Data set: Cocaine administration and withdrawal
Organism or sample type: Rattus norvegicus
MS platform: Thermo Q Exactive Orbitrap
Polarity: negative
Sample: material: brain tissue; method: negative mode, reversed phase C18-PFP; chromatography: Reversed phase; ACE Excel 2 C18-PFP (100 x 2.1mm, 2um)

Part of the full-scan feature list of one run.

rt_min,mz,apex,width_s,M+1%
5.96,303.3,2.8e5,2,19
5.96,889.4,4.5e4,3,-
5.96,409.2,4.5e4,2,34
5.97,965.2,3.5e5,4,47
5.97,285.3,2.1e5,2,25
5.97,976.2,7.7e4,4,43
5.97,420.6,6.1e4,3,18
5.97,376.7,5.3e4,2,-
5.98,428.8,7.7e4,2,15
5.98,395.5,6.0e4,6,-
5.98,385.0,4.4e4,4,37
5.99,311.3,1.4e5,4,24
5.99,876.5,8.8e4,10,57
6.00,979.7,9.4e4,5,26
6.00,582.1,9.3e4,2,32
6.00,596.0,9.1e4,2,29
6.01,279.3,3.5e5,3,22
6.01,979.0,1.1e5,5,-
6.01,396.6,1.0e5,3,30
6.01,352.9,1.0e5,3,22
6.01,903.3,4.7e4,6,-
6.01,352.2,4.1e4,3,-
6.01,816.2,1.5e5,13,-
6.01,396.9,6.7e4,3,-
6.01,899.6,4.2e4,7,74
6.02,781.9,5.7e4,3,46
6.04,782.2,9.7e4,5,27
6.05,807.6,9.7e4,5,45
6.05,740.5,5.1e4,10,55
6.05,889.2,4.6e4,9,-
6.05,830.1,1.2e5,17,-
6.05,817.2,7.8e4,14,-
6.05,832.0,5.1e4,4,-
6.06,417.3,5.7e4,2,28
6.07,446.5,5.6e4,30,-
6.08,533.5,7.0e4,4,54
6.10,660.9,4.5e4,18,-
6.10,717.6,4.3e4,23,51
6.11,445.4,1.4e5,42,-
6.11,831.2,7.2e4,13,-
6.11,793.6,4.2e4,5,61
6.13,746.5,1.2e5,9,49
6.13,536.6,3.9e4,12,-
6.13,925.2,3.1e5,4,41
6.13,409.4,1.6e5,4,30
6.13,831.7,7.1e4,2,-
6.13,937.1,3.8e4,5,-
6.14,716.6,3.8e4,13,-
6.16,926.7,5.0e4,5,-
6.17,687.6,1.0e5,9,-
6.17,936.1,9.7e4,5,-
6.17,890.2,7.6e4,13,-
6.19,904.3,5.5e4,13,-
6.19,891.2,4.6e4,11,59
6.19,688.6,4.6e4,9,-
6.20,863.7,2.0e5,4,35
6.21,874.8,5.8e4,9,-
6.22,821.6,1.1e5,4,38
6.23,831.4,5.5e4,3,-
6.26,400.9,5.3e4,4,8
